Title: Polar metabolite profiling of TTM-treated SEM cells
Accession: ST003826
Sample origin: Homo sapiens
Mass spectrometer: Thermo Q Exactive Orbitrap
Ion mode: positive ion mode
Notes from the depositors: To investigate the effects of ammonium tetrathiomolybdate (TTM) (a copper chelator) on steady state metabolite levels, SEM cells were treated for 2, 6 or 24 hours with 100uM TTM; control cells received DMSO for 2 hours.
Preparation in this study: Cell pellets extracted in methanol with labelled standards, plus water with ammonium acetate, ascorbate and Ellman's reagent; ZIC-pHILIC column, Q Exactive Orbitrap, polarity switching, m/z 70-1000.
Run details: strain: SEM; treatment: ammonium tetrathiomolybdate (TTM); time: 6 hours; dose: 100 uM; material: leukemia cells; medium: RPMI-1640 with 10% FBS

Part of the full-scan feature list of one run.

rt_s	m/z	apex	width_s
465	301.151	2.7e5	12
465	266.067	2.4e5	14
465	345.081	2.4e5	28
465	463.061	2.1e5	9
465	434.130	1.5e5	17
465	254.114	1.3e5	7
466	246.059	6.2e5	10
466	244.094	2.1e5	22
466	354.140	2.0e5	30
466	284.197	1.8e5	31
466	448.364	1.5e5	18
468	123.100	2.5e5	54
468	213.124	1.8e5	14
469	230.187	7.7e5	23
469	306.076	4.6e5	26
469	218.114	4.5e5	16
469	233.077	1.5e5	13
470	338.145	2.1e5	22
471	256.046	5.8e5	49
471	195.038	2.4e5	13
471	335.146	1.9e5	14
471	120.045	1.6e5	8
472	244.130	3.1e5	18
472	138.092	3.0e5	90
472	441.272	2.9e5	105
472	397.067	2.7e5	6
472	144.139	2.5e5	90
472	414.103	2.2e5	20
472	307.041	2.2e5	6
472	388.125	2.0e5	15
472	423.037	2.0e5	15
472	188.036	1.9e5	7
472	132.102	1.8e5	8
472	223.072	1.6e5	14
472	156.102	1.6e5	13
473	167.053	2.9e5	9
473	300.120	2.5e5	35
473	320.146	1.7e5	23
473	136.022	1.5e5	12
475	375.084	5.2e5	9
